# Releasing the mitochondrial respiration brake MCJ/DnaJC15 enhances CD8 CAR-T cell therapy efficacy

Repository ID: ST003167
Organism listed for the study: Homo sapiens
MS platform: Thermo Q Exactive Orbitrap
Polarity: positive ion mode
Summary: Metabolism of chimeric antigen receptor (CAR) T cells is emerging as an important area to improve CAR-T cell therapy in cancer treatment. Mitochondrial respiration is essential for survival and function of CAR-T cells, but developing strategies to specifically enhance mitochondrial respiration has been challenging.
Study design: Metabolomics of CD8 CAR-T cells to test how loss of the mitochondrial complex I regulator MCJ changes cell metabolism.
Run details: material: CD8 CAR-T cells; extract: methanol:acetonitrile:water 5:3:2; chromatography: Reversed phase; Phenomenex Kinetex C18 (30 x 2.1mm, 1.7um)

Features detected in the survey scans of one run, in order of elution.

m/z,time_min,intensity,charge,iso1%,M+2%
210.076,0.34,5.8e4,-,-,-
341.181,0.34,5.8e4,-,-,-
203.082,0.34,5.6e4,-,-,-
157.076,0.34,5.3e4,-,-,-
142.086,0.34,5.2e4,-,-,-
300.984,0.34,5.0e4,-,-,-
149.029,0.34,4.9e4,-,-,-
221.092,0.34,4.6e4,-,-,-
158.981,0.34,4.3e4,-,-,-
360.829,0.34,4.1e4,-,-,-
97.040,0.34,3.9e4,-,-,-
181.979,0.34,3.8e4,-,-,-
279.956,0.34,3.6e4,-,-,-
238.952,0.34,3.4e4,-,-,-
247.965,0.34,2.9e4,-,-,-
205.004,0.34,2.5e4,-,-,-
170.081,0.34,2.5e4,-,-,-
172.206,0.34,2.1e4,-,-,-
270.118,0.34,2.1e4,-,-,-
157.083,0.34,1.2e5,-,-,-
107.070,0.34,1.2e5,-,-,-
145.134,0.34,1.2e5,-,-,-
251.200,0.34,2.6e4,-,-,-
258.170,0.35,1.1e5,-,-,-
151.938,0.35,4.6e4,-,-,-
222.113,0.35,3.2e4,-,-,-
115.087,0.35,2.9e4,-,-,-
200.008,0.35,2.3e4,-,-,-
162.076,0.35,1.7e4,-,-,-
256.175,0.36,1.5e5,-,-,-
485.358,0.36,8.5e4,-,-,-
351.101,0.36,6.8e4,-,-,-
367.150,0.36,3.7e4,-,-,-
187.097,0.36,2.5e4,-,-,-
110.060,0.37,1.0e5,-,-,-
232.961,0.37,9.8e4,-,-,-
264.990,0.37,7.8e4,-,-,-
170.961,0.37,7.2e4,-,-,-
280.962,0.37,6.7e4,-,-,-
201.986,0.37,5.0e4,-,-,-
